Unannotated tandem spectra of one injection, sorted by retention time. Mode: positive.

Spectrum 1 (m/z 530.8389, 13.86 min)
{"mz": [90.976,138.065,140.142,145.086,158.960,170.028,190.050,226.951,270.978,290.801,294.935,298.980,307.143,334.813,347.184,362.913,363.955,383.022,461.499,465.784,487.833,528.410],
 "abundance": [46,12,10,11,27,8,12,100,10,9,8,15,10,26,10,8,13,11,8,8,10,11]}

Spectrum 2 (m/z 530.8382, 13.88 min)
{"mz": [90.974,91.979,126.953,158.960,204.964,207.029,215.074,226.904,226.950,227.950,229.810,267.010,271.021,294.938,315.963,330.957,357.069,362.926,399.199,487.022,528.961,529.292],
 "abundance": [9,10,15,23,11,10,11,12,100,10,11,10,11,13,10,12,16,15,10,12,15,14]}

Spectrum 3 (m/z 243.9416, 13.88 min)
{"mz": [157.028,162.909,179.977,186.979,188.129,202.967,203.001,203.035,217.165,220.001,220.972,238.877,242.188,242.283],
 "abundance": [9,12,9,16,10,13,18,11,13,5,8,8,10,100]}

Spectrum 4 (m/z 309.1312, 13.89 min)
{"mz": [90.976,107.967,118.971,140.903,165.160,182.892,184.888,226.766,231.990,243.930,251.041,252.874,269.145,270.147,281.090,288.105,307.147,307.276,307.326,309.131],
 "abundance": [5,6,10,10,9,6,7,5,9,5,10,6,6,3,3,6,8,8,5,100]}

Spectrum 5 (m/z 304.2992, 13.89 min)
{"mz": [82.982,83.097,90.964,90.976,91.053,133.099,134.999,168.041,174.983,184.881,190.898,212.226,212.246,213.050,237.103,248.141,260.884,304.296],
 "abundance": [7,8,9,8,29,8,7,10,7,6,6,7,9,11,6,10,4,100]}

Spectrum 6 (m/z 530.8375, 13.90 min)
{"mz": [90.978,94.929,95.088,158.964,172.917,207.099,226.949,227.946,227.959,228.964,282.976,326.999,362.922,366.977,391.946,393.012,393.313,394.896,494.577,527.325,528.242,529.292],
 "abundance": [34,28,18,62,11,15,100,13,14,18,12,12,18,19,11,12,11,12,13,11,10,11]}

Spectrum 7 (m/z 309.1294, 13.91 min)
{"mz": [90.976,107.969,123.081,184.896,190.024,199.097,208.092,240.900,240.928,245.067,267.066,267.155,309.128],
 "abundance": [16,13,9,6,8,10,5,9,9,8,11,7,100]}

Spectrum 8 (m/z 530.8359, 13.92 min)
{"mz": [90.976,93.066,151.046,158.966,162.998,226.952,228.955,243.238,268.995,284.810,294.939,318.917,362.931,363.948,365.196,366.952,464.926,465.010,468.284,491.015,528.161,529.014],
 "abundance": [17,7,8,55,10,100,8,7,8,7,8,11,12,13,7,7,9,10,7,7,8,10]}

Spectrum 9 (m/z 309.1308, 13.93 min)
{"mz": [80.947,90.975,121.063,268.061,268.304,288.103,307.230,307.315,309.133],
 "abundance": [8,16,10,11,12,6,5,7,100]}

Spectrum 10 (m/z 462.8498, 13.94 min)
{"mz": [90.976,148.926,158.962,162.996,190.901,195.016,198.977,226.950,227.951,248.101,256.959,266.996,271.242,284.820,293.009,294.944,326.849,327.882,393.155,397.158,408.138,421.142],
 "abundance": [32,9,43,15,6,9,11,100,15,9,8,7,8,6,7,11,7,6,7,8,10,6]}

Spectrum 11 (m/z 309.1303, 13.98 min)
{"mz": [80.949,90.975,106.949,140.901,155.995,158.912,192.009,214.118,242.836,243.953,244.097,253.142,281.092,293.099,303.908,307.147,309.129],
 "abundance": [9,8,6,6,6,8,6,13,4,16,14,8,11,13,5,10,100]}

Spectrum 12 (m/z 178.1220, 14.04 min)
{"mz": [119.048,123.094,137.106,178.124],
 "abundance": [27,11,8,100]}

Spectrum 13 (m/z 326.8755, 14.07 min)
{"mz": [90.976,117.958,123.936,158.940,158.964,159.973,186.098,190.058,190.901,191.025,216.924,226.953,245.874,247.071,247.880,251.913,264.905,279.907,284.910,325.089,325.135,325.212],
 "abundance": [100,6,6,7,71,7,5,7,10,5,5,5,5,5,6,11,8,9,10,5,5,6]}

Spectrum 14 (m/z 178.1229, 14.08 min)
{"mz": [119.045,123.079,136.083,137.107,149.093,161.111,178.124],
 "abundance": [4,8,6,8,6,16,100]}

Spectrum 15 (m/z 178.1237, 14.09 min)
{"mz": [92.057,119.043,134.069,136.086,137.109,138.100,178.125],
 "abundance": [7,20,7,8,5,7,100]}

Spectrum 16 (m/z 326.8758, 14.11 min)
{"mz": [87.978,90.976,91.981,138.008,158.963,163.137,188.975,190.019,190.904,226.096,235.895,243.884,244.890,251.915,261.895,263.889,263.988,279.876,279.901,281.889,284.902,286.985],
 "abundance": [7,100,9,6,83,7,5,8,6,5,9,10,6,7,26,6,7,5,9,7,5,10]}

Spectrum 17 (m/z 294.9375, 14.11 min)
{"mz": [90.977,115.967,158.964,161.019,168.035,172.088,176.972,182.892,208.885,226.952,237.060,248.052,269.085,270.981,280.112,293.068,293.110,293.138,293.174],
 "abundance": [72,10,71,11,6,5,4,5,4,100,5,7,6,5,5,9,9,5,5]}

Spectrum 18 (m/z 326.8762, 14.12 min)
{"mz": [90.976,116.973,135.003,158.963,159.967,190.056,190.901,191.905,201.076,203.070,218.823,228.888,233.902,261.894,262.897,263.894,279.905,279.971,282.905,284.906,285.021,325.180],
 "abundance": [65,5,6,100,7,4,5,5,5,5,5,6,7,18,5,12,8,4,4,10,4,7]}

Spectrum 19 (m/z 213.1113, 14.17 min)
{"mz": [155.058,198.099,213.113],
 "abundance": [9,9,100]}

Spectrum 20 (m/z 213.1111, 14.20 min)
{"mz": [130.086,145.075,173.082,213.112],
 "abundance": [8,8,4,100]}

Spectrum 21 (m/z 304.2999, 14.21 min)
{"mz": [90.976,91.054,92.061,151.012,151.982,170.033,178.062,180.128,190.018,212.238,232.988,245.116,247.199,261.897,302.170,304.303],
 "abundance": [5,51,9,5,10,6,8,8,12,20,4,12,8,10,6,100]}

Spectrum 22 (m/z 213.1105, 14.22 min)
{"mz": [129.064,170.095,173.092,184.081,184.152,195.124,213.112],
 "abundance": [5,6,5,5,3,8,100]}

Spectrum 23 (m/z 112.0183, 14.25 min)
{"mz": [83.996,87.994,96.986,97.009,98.006,101.012,106.016,107.014,110.017],
 "abundance": [29,30,29,100,28,28,75,30,31]}

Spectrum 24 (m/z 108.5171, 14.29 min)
{"mz": [107.967,108.079],
 "abundance": [100,12]}

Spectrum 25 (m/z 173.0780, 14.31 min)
{"mz": [130.060,131.088,139.986,151.941,173.077],
 "abundance": [8,5,3,3,100]}

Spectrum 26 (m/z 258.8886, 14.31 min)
{"mz": [87.976,90.871,90.976,147.012,176.082,187.031,190.895,199.096,212.104,257.131,257.154],
 "abundance": [7,7,100,4,6,7,7,3,10,7,8]}

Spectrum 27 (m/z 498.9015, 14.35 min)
{"mz": [79.059,81.071,90.976,123.042,158.964,162.991,226.952,227.953,252.078,266.975,298.829,328.005,341.171,360.952,362.922,375.239,414.944,430.917,431.104,495.573,496.581,496.988],
 "abundance": [7,5,22,5,23,6,100,9,5,5,6,5,6,6,17,5,6,11,7,11,26,5]}

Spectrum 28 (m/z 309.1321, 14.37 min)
{"mz": [90.976,115.072,119.084,158.961,159.968,191.034,203.112,226.955,240.030,240.900,241.969,245.066,250.917,260.956,268.990,274.088,285.059,289.149,292.095,307.161,307.213,309.130],
 "abundance": [9,11,11,10,8,9,10,14,9,11,8,10,8,9,7,14,8,10,10,7,8,100]}

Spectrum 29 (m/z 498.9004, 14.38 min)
{"mz": [90.977,158.965,170.964,226.950,260.992,263.051,299.124,318.870,324.898,334.910,346.768,362.925,377.150,430.912,430.941,431.928,433.006,452.218,459.020,476.538,495.577,496.577],
 "abundance": [41,40,15,100,8,7,8,8,7,8,11,23,7,8,7,8,7,8,7,8,13,27]}

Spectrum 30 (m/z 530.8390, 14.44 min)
{"mz": [90.978,122.107,156.948,158.964,168.036,185.895,200.961,226.952,228.960,242.819,291.228,294.931,298.977,310.943,310.994,327.368,352.803,361.000,362.920,363.918,462.175,529.268],
 "abundance": [43,11,9,34,11,9,10,100,12,9,9,8,29,16,8,18,9,12,28,14,8,13]}

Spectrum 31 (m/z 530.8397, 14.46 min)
{"mz": [80.944,90.977,91.015,92.979,93.069,107.970,158.963,193.154,226.952,228.873,270.976,274.800,285.820,296.864,298.971,359.140,362.935,413.173,461.145,488.082,527.290,529.256],
 "abundance": [8,25,10,6,5,10,34,8,100,7,11,5,12,5,7,5,8,10,5,9,5,7]}

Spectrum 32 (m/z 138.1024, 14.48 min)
{"mz": [96.078,116.969,121.080,138.100],
 "abundance": [8,6,7,100]}

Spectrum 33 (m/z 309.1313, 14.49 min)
{"mz": [84.043,90.977,107.962,116.969,125.085,139.151,172.979,182.960,190.950,210.089,217.010,226.942,240.938,242.859,242.930,269.101,280.131,288.108,291.198,309.130],
 "abundance": [6,23,10,8,10,10,11,11,8,9,10,7,5,15,8,12,6,10,5,100]}

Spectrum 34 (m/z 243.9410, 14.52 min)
{"mz": [90.976,107.965,116.972,130.972,146.085,148.081,158.965,161.965,172.089,172.149,175.953,177.016,181.973,184.890,202.119,226.180,227.062,227.115,240.876,242.213,242.253,242.286],
 "abundance": [18,56,6,13,7,8,28,14,10,9,23,19,5,28,6,12,8,7,12,6,14,100]}

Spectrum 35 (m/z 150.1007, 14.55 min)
{"mz": [78.987,80.948,96.081,109.074,116.969,134.060,150.102],
 "abundance": [8,18,13,11,12,10,100]}

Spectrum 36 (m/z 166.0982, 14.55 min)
{"mz": [83.059,84.046,124.085,125.071,125.109,125.850,136.083,137.102,148.089,148.109,166.098],
 "abundance": [6,6,25,13,7,4,5,4,17,5,100]}

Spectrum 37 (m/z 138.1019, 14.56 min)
{"mz": [80.946,138.102],
 "abundance": [16,100]}

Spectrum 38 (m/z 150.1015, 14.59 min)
{"mz": [80.948,109.074,109.123,133.071,150.104],
 "abundance": [18,15,5,5,100]}

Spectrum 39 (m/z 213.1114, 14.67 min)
{"mz": [130.083,155.053,170.072,173.093,173.186,195.091,195.118,197.078,197.775,213.113],
 "abundance": [6,2,1,2,1,1,3,2,1,100]}

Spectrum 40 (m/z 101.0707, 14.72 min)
{"mz": [79.005,86.942,88.023,89.001,97.011,98.007,99.005,101.071],
 "abundance": [4,3,2,12,3,40,1,100]}

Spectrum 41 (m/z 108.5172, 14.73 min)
{"mz": [74.938,89.010,93.047,97.011,98.012],
 "abundance": [21,32,17,26,100]}

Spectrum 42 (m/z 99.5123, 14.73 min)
{"mz": [74.938,78.998,87.008,88.005,89.004,92.948,94.943,97.010,97.090,98.008],
 "abundance": [4,8,4,43,17,9,2,100,4,9]}

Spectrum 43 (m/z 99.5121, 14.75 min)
{"mz": [74.937,76.932,78.997,87.003,88.004,89.003,92.948,96.008,96.971,97.009,97.999],
 "abundance": [5,4,6,12,38,7,5,9,3,100,9]}

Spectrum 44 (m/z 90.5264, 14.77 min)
{"mz": [78.999,79.016,87.005,88.005,88.022],
 "abundance": [14,20,3,100,16]}

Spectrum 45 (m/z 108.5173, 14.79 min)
{"mz": [85.943,88.007,89.999,96.008,97.946,98.014,98.951,100.018,101.009,104.999,106.012],
 "abundance": [4,8,3,4,4,100,3,6,4,6,9]}

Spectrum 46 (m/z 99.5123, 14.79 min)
{"mz": [74.938,78.999,87.005,88.004,89.001,96.012,97.010,98.008],
 "abundance": [3,5,2,38,3,3,100,9]}

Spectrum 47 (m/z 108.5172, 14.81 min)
{"mz": [78.000,78.013,84.005,86.006,87.004,88.954,89.007,95.012,96.009,97.012,98.013,98.953,99.943,103.020,104.017,105.017,105.997,106.017],
 "abundance": [7,5,4,16,61,4,3,13,34,13,100,4,3,3,3,13,3,8]}

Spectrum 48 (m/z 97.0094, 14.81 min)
{"mz": [85.005,86.007,87.005,88.006,88.035,90.947,95.011,97.011],
 "abundance": [81,67,72,34,10,17,36,100]}

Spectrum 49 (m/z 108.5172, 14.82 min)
{"mz": [77.004,77.999,79.020,86.006,87.004,88.003,89.010,89.934,92.959,95.011,96.009,97.009,98.013,98.950,99.948,104.998,105.016,106.016,106.956],
 "abundance": [6,21,3,55,100,3,3,4,3,11,80,7,54,3,5,7,10,4,2]}

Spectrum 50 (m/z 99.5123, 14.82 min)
{"mz": [77.999,78.999,82.995,86.003,87.004,88.004,89.002,90.949,93.005,96.009,97.010,98.007],
 "abundance": [7,6,3,2,100,51,11,9,2,57,89,17]}

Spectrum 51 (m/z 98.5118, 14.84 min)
{"mz": [77.999,78.998,86.006,87.004,88.004,90.948,95.012,96.009,97.010],
 "abundance": [8,3,5,100,7,6,3,85,28]}

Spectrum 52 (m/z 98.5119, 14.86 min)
{"mz": [77.998,86.007,87.004,88.005,90.946,95.011,96.009,97.010],
 "abundance": [10,5,100,2,6,7,74,8]}

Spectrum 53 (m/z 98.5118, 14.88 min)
{"mz": [77.999,86.007,87.004,88.002,90.948,95.011,96.009,97.009],
 "abundance": [10,7,100,3,6,9,95,6]}

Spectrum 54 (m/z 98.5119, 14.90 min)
{"mz": [78.000,82.998,86.007,87.004,90.947,95.011,96.009],
 "abundance": [7,2,6,100,4,9,67]}

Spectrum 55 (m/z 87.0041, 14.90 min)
{"mz": [77.000,87.003],
 "abundance": [12,100]}

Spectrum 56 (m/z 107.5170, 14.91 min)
{"mz": [79.021,86.006,87.005,88.951,89.938,90.947,94.009,95.012,96.005,96.990,97.952,98.957,105.001],
 "abundance": [23,100,20,26,7,7,11,100,16,13,34,11,12]}

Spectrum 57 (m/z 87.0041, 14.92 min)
{"mz": [82.001,85.005,87.004],
 "abundance": [10,11,100]}

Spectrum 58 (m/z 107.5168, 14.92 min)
{"mz": [77.003,78.001,86.008,87.001,88.953,90.942,96.009,97.006,97.950,98.017,99.008,105.996],
 "abundance": [15,32,100,24,43,15,42,22,19,29,13,15]}

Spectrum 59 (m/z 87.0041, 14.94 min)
{"mz": [78.001,84.009,87.003],
 "abundance": [20,8,100]}

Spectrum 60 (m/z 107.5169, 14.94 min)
{"mz": [77.002,86.005,89.941,90.903,95.012,95.994,97.951,97.987,100.943,105.999],
 "abundance": [29,58,9,8,100,15,40,24,9,27]}

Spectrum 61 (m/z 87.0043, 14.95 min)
{"mz": [74.941,77.004,78.001,79.002,81.937,82.998,84.960,87.005],
 "abundance": [2,1,8,1,2,1,15,100]}

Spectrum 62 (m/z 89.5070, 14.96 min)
{"mz": [77.999,86.007,87.004,88.005],
 "abundance": [7,5,100,3]}

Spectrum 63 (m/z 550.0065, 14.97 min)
{"mz": [115.960,131.973,133.971,184.950,202.966,207.135,318.795,453.946,517.978,524.760,526.000,526.992,527.497,527.991,531.651,537.512,538.006,538.502,539.001,539.505,540.507,545.971],
 "abundance": [16,3,12,4,4,3,5,4,4,3,5,100,20,8,3,4,6,81,14,10,5,3]}

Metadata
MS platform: maXis
Run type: pooled QC
Dataset: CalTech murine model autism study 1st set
